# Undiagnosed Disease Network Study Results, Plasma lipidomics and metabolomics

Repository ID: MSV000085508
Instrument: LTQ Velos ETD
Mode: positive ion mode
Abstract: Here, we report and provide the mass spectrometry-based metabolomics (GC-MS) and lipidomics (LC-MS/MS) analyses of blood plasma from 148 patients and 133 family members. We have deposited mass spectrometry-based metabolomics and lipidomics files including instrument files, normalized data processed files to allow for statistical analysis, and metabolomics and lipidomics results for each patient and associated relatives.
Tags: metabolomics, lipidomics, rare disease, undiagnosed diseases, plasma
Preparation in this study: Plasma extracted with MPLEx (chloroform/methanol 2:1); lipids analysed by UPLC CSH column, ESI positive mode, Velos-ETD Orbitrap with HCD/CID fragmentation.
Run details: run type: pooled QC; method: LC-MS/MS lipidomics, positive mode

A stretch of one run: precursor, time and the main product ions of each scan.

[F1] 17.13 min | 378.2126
m/z (Th)  INTENSITY
83.102  61
95.119  156
96.931  416
99.067  549
101.129  201
109.084  133
113.033  339
115.120  297
121.141  107
123.100  153
125.145  58
129.007  58
137.150  117
141.173  220
142.087  144
155.141  172
157.129  416
159.098  73
165.029  90
191.154  70
196.145  69
207.204  61
231.087  74
248.187  311
301.240  56
311.271  58
318.227  191
319.102  102
320.367  73
327.226  86
334.305  87
336.329  78
342.407  123
343.182  249
360.263  1000
361.183  966

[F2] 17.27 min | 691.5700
m/z (Th)  INTENSITY
125.000  41
184.074  1000
185.077  282
186.078  125

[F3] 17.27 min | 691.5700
m/z (Th)  INTENSITY
184.082  1000
185.078  286
186.055  110
592.594  26
593.609  36
672.710  41
673.682  132

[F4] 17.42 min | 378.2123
m/z (Th)  INTENSITY
91.129  98
97.082  381
99.127  535
123.135  225
127.170  68
131.111  63
137.153  110
139.183  88
141.163  306
153.097  53
155.195  86
157.021  460
159.157  61
169.181  57
171.141  79
191.107  62
219.230  42
231.123  115
235.219  59
248.113  406
249.151  65
287.285  89
288.190  58
290.158  56
301.089  46
315.230  103
318.269  198
320.343  54
334.398  44
342.247  78
343.236  203
360.294  1000
361.273  890
361.903  42
363.387  45
368.342  86

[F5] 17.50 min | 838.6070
m/z (Th)  INTENSITY
502.468  41
653.562  86
655.563  36
674.635  23
708.607  22
778.626  111
779.646  120
780.645  1000
820.498  51

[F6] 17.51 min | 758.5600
m/z (Th)  INTENSITY
184.060  1000
185.025  225
186.030  72
758.565  53

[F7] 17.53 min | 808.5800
m/z (Th)  INTENSITY
184.072  1000
185.051  181
186.059  26

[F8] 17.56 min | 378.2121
m/z (Th)  INTENSITY
97.050  433
99.128  436
101.131  210
113.148  212
115.092  347
125.139  94
135.081  66
139.070  81
141.168  398
142.140  102
155.194  100
157.146  468
159.139  59
167.167  61
169.183  53
171.128  162
191.151  76
195.231  103
196.092  56
205.108  62
231.154  137
248.211  319
267.225  74
287.282  68
289.306  52
290.195  145
303.974  53
315.150  51
316.184  55
318.258  160
337.106  75
342.285  81
343.265  191
360.283  834
361.273  1000
369.732  78

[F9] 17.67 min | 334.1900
m/z (Th)  INTENSITY
109.115  88
111.127  172
113.132  344
123.108  47
125.139  69
131.131  76
147.058  31
149.087  173
151.154  68
152.090  43
157.152  156
160.068  37
167.063  64
169.186  329
171.178  297
179.146  56
187.055  58
198.988  33
215.263  282
229.134  32
232.127  31
243.160  39
246.279  35
257.228  129
267.215  47
274.268  186
276.202  72
288.173  37
289.158  39
292.303  53
298.312  75
299.229  95
316.253  1000
317.158  844
325.785  67

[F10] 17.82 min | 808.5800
m/z (Th)  INTENSITY
184.028  1000
185.020  172
186.005  33
624.584  38
747.491  94
748.523  454
749.507  149

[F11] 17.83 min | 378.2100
m/z (Th)  INTENSITY
85.037  127
87.122  66
95.100  101
97.091  324
99.102  423
101.098  181
111.105  231
113.002  240
115.150  291
121.139  71
123.095  210
127.065  60
141.084  183
142.169  99
155.154  158
157.153  263
158.114  76
171.086  87
177.184  78
191.163  64
195.171  73
231.056  132
248.131  316
264.132  75
280.157  60
287.152  120
311.325  121
318.140  310
320.341  111
327.210  65
332.356  58
336.189  60
343.207  244
360.289  1000
361.140  630
368.755  69

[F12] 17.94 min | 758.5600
m/z (Th)  INTENSITY
184.040  1000
185.023  217
186.024  78

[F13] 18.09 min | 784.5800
m/z (Th)  INTENSITY
184.079  1000
185.027  180
186.064  33
724.542  66
725.522  76

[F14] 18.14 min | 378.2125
m/z (Th)  INTENSITY
95.122  145
96.995  486
99.093  778
101.120  225
109.072  105
111.033  465
113.115  521
115.119  473
123.151  246
124.060  141
125.153  95
137.073  232
141.038  183
142.120  227
155.100  197
157.183  671
171.052  102
187.177  87
191.117  117
222.241  163
232.208  94
246.217  91
248.179  504
278.324  104
290.342  160
291.318  103
295.235  119
311.232  118
315.252  107
318.289  361
332.259  128
333.401  85
336.181  103
343.297  244
360.317  1000
361.280  821

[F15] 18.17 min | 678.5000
m/z (Th)  INTENSITY
95.085  31
97.101  22
109.101  53
123.117  26
135.117  20
184.073  278
209.189  42
210.193  30
291.233  27
407.158  24
535.470  112
536.475  124
537.478  1000
678.500  38

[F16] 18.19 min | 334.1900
m/z (Th)  INTENSITY
85.082  41
97.059  223
99.134  85
101.103  243
109.121  148
111.072  178
113.142  229
115.156  164
121.119  52
123.068  184
127.125  87
137.163  52
139.166  35
149.123  128
153.024  59
157.087  94
165.114  37
167.167  211
169.161  99
170.990  236
180.144  45
195.112  36
201.012  37
203.018  60
207.197  41
215.078  308
253.189  39
257.110  65
270.258  38
274.047  119
276.217  92
290.227  83
292.357  53
299.071  232
316.213  728
317.156  1000

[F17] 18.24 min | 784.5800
m/z (Th)  INTENSITY
184.049  1000
185.054  164
186.124  41

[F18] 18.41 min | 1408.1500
m/z (Th)  INTENSITY
685.612  22
686.595  23
703.677  880
704.611  1000
705.576  179
717.618  34
718.648  47
886.701  601
887.696  844
888.662  186

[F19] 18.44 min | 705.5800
m/z (Th)  INTENSITY
125.000  33
184.073  1000
185.077  252
186.078  105

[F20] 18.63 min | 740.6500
m/z (Th)  INTENSITY
184.006  1000
185.053  238
186.038  80
599.588  48
710.815  164
722.722  144
740.657  81

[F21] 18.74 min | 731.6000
m/z (Th)  INTENSITY
124.999  22
184.073  1000
185.077  252
186.078  109

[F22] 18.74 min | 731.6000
m/z (Th)  INTENSITY
184.068  1000
185.064  322
186.028  99
713.717  211

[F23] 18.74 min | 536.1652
m/z (Th)  INTENSITY
147.066  135
149.045  518
167.056  71
221.085  149
223.064  109
225.043  43
239.095  43
281.051  1000
299.062  735
326.966  136
341.018  155
344.977  202
355.070  37
359.029  116
415.037  445

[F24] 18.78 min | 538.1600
m/z (Th)  INTENSITY
147.066  196
149.045  886
150.044  109
151.042  235
167.055  95
169.052  31
221.085  176
222.086  45
223.066  140
224.064  35
225.059  89
239.095  44
281.051  940
282.052  409
283.049  1000
299.062  653
300.062  323
301.059  725
326.965  93
327.967  65
328.963  208
341.019  63
342.018  52
343.016  235
344.976  97
345.977  101
346.974  276
357.069  34
359.027  56
360.029  33
361.027  168
415.036  97
416.037  121
417.035  802
419.853  50
505.109  50

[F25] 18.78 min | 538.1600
m/z (Th)  INTENSITY
281.054  62
282.049  38
283.036  105
299.052  23
504.097  23
505.079  358
520.522  82
521.159  1000

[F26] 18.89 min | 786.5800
m/z (Th)  INTENSITY
125.000  41
184.074  1000
185.077  387
186.078  359
187.081  72
645.486  46

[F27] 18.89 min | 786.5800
m/z (Th)  INTENSITY
184.040  1000
185.071  418
186.045  336
187.019  56
645.532  161
743.503  220

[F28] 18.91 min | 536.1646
m/z (Th)  INTENSITY
147.066  138
149.045  504
167.055  64
221.084  126
223.064  105
225.043  29
239.095  37
281.051  1000
299.062  708
326.966  127
341.018  143
344.977  175
359.029  120
415.037  519
503.108  28

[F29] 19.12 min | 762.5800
m/z (Th)  INTENSITY
125.000  37
184.073  1000
185.077  429
186.078  474
187.081  122

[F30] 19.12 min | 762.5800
m/z (Th)  INTENSITY
184.055  1000
185.077  519
186.071  509
187.036  124
499.480  24
